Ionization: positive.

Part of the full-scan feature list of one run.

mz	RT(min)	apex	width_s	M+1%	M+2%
588.544	15.14	4.3e1	3	-	-
256.919	15.14	3.8e1	4	-	-
526.428	15.14	1.0e2	4	-	-
424.372	15.14	7.0e1	4	41	-
592.585	15.14	6.0e1	6	-	-
435.360	15.14	4.7e1	7	-	-
462.404	15.14	4.6e1	5	-	-
790.595	15.14	4.6e1	15	-	-
730.569	15.14	3.7e1	10	-	-
544.479	15.15	6.3e1	8	-	-
465.405	15.15	6.0e1	6	-	-
445.322	15.15	5.5e1	4	-	-
575.537	15.15	3.3e1	3	-	-
528.426	15.16	1.2e2	5	-	-
456.453	15.16	6.5e1	22	-	-
484.488	15.16	6.3e1	13	-	-
470.464	15.16	6.2e1	7	-	-
512.513	15.16	6.1e1	6	-	-
535.502	15.16	6.0e1	11	-	-
571.477	15.16	5.8e1	4	-	-
494.808	15.16	5.4e1	9	-	-
291.254	15.16	3.1e1	8	-	-
492.454	15.17	1.2e2	28	-	-
505.449	15.17	7.0e1	3	-	-
142.992	15.17	6.9e1	46	-	-
423.345	15.17	5.8e1	4	-	-
531.470	15.17	5.2e1	5	-	-
804.608	15.17	3.9e1	11	-	-
703.539	15.17	3.7e1	11	-	-
572.444	15.18	7.1e1	6	-	-
550.540	15.18	6.9e1	4	-	-
335.282	15.18	6.6e1	3	-	-
554.564	15.18	5.7e1	14	-	-
245.884	15.18	5.7e1	4	-	-
110.019	15.18	5.5e1	52	-	-
467.436	15.18	5.1e1	4	-	-
526.527	15.18	4.4e1	7	-	-
610.623	15.18	3.9e1	4	-	-
241.886	15.18	3.6e1	3	-	-
604.578	15.19	6.9e1	4	-	-
598.489	15.19	6.3e1	4	-	-
465.411	15.19	5.7e1	3	-	-
593.575	15.19	5.1e1	7	-	-
672.542	15.19	4.6e1	5	-	-
648.639	15.19	4.5e1	10	-	-
411.360	15.19	4.3e1	4	-	-
478.438	15.20	8.8e1	45	-	-
366.325	15.20	7.0e1	5	-	-
544.487	15.20	7.0e1	12	-	-
530.470	15.20	6.7e1	4	-	-
421.351	15.20	5.7e1	25	-	-
517.449	15.20	5.3e1	13	-	-
437.376	15.20	4.3e1	6	-	-
540.553	15.20	4.1e1	7	-	-
664.675	15.20	3.2e1	8	-	-
510.502	15.20	1.1e2	8	-	-
115.967	15.20	1.0e2	38	-	-
408.361	15.20	6.6e1	17	-	-
632.602	15.20	5.0e1	8	-	-
156.992	15.20	4.7e1	19	-	-
575.528	15.20	4.6e1	7	-	-
596.608	15.20	4.4e1	2	-	-
541.446	15.20	4.0e1	5	-	-
496.486	15.21	1.0e2	11	-	-
438.387	15.21	8.9e1	14	-	-
454.373	15.21	7.5e1	6	-	-
497.493	15.21	6.3e1	8	-	-
488.402	15.21	5.4e1	6	-	-
716.544	15.21	4.8e1	10	-	-
616.457	15.21	4.3e1	5	-	-
678.262	15.21	4.2e1	7	-	-
176.956	15.21	3.0e1	5	-	-
284.912	15.22	9.5e1	66	-	-
494.817	15.22	6.5e1	11	-	-
380.326	15.22	6.2e1	5	-	-
401.287	15.22	6.0e1	6	-	-
498.506	15.22	5.5e1	9	-	-
567.549	15.22	5.1e1	6	-	-
638.654	15.22	3.9e1	7	-	-
760.589	15.22	3.8e1	4	-	-
635.615	15.22	3.4e1	6	-	-
313.245	15.22	3.2e1	2	-	-
702.543	15.23	8.4e1	33	60	-
566.561	15.23	7.6e1	19	-	-
366.319	15.23	7.1e1	14	-	-
475.407	15.23	6.8e1	4	-	-
481.453	15.23	6.8e1	10	-	-
379.309	15.23	6.3e1	7	-	-
585.492	15.23	5.3e1	11	-	-
453.789	15.23	5.3e1	10	-	-
602.563	15.23	5.0e1	3	-	-
137.966	15.23	3.0e1	17	-	-
542.446	15.24	9.0e1	3	-	-
594.591	15.24	8.0e1	8	-	-
535.494	15.24	6.6e1	3	-	-
554.445	15.24	5.9e1	12	-	-
479.438	15.24	5.6e1	17	-	-
537.516	15.24	5.4e1	14	-	-
514.438	15.24	5.0e1	9	-	-
440.365	15.25	1.1e2	8	-	-
223.989	15.25	1.0e2	34	22	-
548.517	15.25	1.0e2	9	-	-
424.366	15.25	8.1e1	5	-	-
523.495	15.25	7.7e1	5	-	-
454.440	15.25	6.9e1	15	-	-
141.960	15.25	6.5e1	5	-	-
516.456	15.25	6.2e1	19	-	-
551.527	15.25	5.4e1	6	-	-
149.953	15.25	4.9e1	6	-	-
101.011	15.25	4.8e1	40	-	-
433.348	15.25	4.5e1	12	-	-
459.355	15.25	4.5e1	4	-	-
395.351	15.25	3.6e1	4	-	-
512.415	15.25	7.4e1	16	-	-
396.340	15.25	6.6e1	11	-	-
423.350	15.25	6.0e1	5	-	-
616.585	15.25	5.2e1	13	-	-
282.221	15.25	3.8e1	4	-	-
174.964	15.25	3.6e1	4	-	-
598.499	15.26	7.5e1	4	-	-
497.483	15.26	7.3e1	17	-	-
493.455	15.26	7.0e1	21	-	-
401.291	15.26	6.8e1	18	-	-
605.567	15.26	5.5e1	5	-	-
633.600	15.26	3.2e1	5	-	-
480.452	15.27	1.2e2	37	-	-
550.531	15.27	1.1e2	8	-	-
466.433	15.27	1.1e2	38	-	-
658.516	15.27	1.1e2	46	-	-
284.909	15.27	8.0e1	4	-	-
383.218	15.27	6.9e1	4	-	-
634.621	15.27	6.3e1	6	-	-
391.288	15.27	5.6e1	7	-	-
451.393	15.27	5.1e1	9	-	-
636.643	15.27	4.8e1	12	-	-
449.377	15.27	4.4e1	7	-	-
707.506	15.27	4.2e1	4	-	-
674.665	15.27	3.6e1	6	-	-
499.503	15.27	3.2e1	7	-	-
530.466	15.28	8.6e1	10	-	-
100.013	15.28	8.4e1	45	-	-
604.581	15.28	7.5e1	10	-	-
145.957	15.28	7.3e1	29	-	-
592.582	15.28	7.0e1	6	-	-
571.475	15.28	6.6e1	7	-	-
165.991	15.28	6.4e1	24	-	-
540.545	15.28	6.3e1	6	-	-
563.527	15.28	6.2e1	6	-	-
101.509	15.28	5.9e1	42	-	-
286.906	15.28	5.3e1	10	-	-
716.554	15.28	5.2e1	4	-	-
555.450	15.28	5.0e1	5	-	-
111.280	15.28	4.9e1	24	-	-
394.344	15.28	4.8e1	34	-	-
581.578	15.28	3.8e1	3	-	-
426.403	15.28	3.5e1	6	-	-
698.653	15.28	3.3e1	4	-	-
526.535	15.29	5.9e1	7	-	-
505.444	15.29	5.9e1	8	-	-
511.498	15.29	5.7e1	5	-	-
610.618	15.29	4.9e1	4	-	-
559.497	15.29	4.6e1	11	-	-
446.344	15.29	3.9e1	6	-	-
111.326	15.29	3.4e1	15	-	-
596.501	15.29	3.4e1	5	-	-
489.338	15.29	3.2e1	6	-	-
540.447	15.30	7.0e1	10	-	-
245.881	15.30	5.5e1	5	-	-
579.564	15.30	5.1e1	4	-	-
453.792	15.30	4.9e1	4	31	-
621.614	15.30	3.8e1	7	-	-
521.486	15.31	7.7e1	5	-	-
632.598	15.31	5.3e1	5	-	-
463.395	15.31	5.1e1	12	-	-
149.027	15.31	5.0e1	11	-	-
256.914	15.31	4.3e1	9	-	-
664.669	15.31	3.9e1	2	-	-
568.464	15.31	3.6e1	14	-	-
707.485	15.31	3.2e1	5	-	-
524.515	15.31	1.1e2	12	-	-
552.542	15.31	9.4e1	7	-	-
561.524	15.31	6.2e1	9	-	-
462.398	15.31	5.7e1	17	-	-
165.995	15.31	5.5e1	8	-	-
467.432	15.31	5.5e1	11	-	-
503.439	15.31	4.6e1	4	-	-
488.406	15.31	4.3e1	6	-	-
117.962	15.31	3.5e1	36	-	-
518.471	15.32	9.9e1	22	-	-
628.516	15.32	7.4e1	7	-	-
491.436	15.32	5.6e1	9	-	-
477.420	15.32	5.2e1	3	-	-
577.548	15.32	5.2e1	2	-	-
703.540	15.32	4.7e1	9	-	-
461.387	15.32	4.5e1	9	-	-
302.897	15.32	4.0e1	6	-	-
569.482	15.32	3.8e1	3	-	-
649.631	15.32	3.3e1	4	-	-
113.965	15.32	3.1e1	3	-	-
443.332	15.33	5.5e1	5	-	-
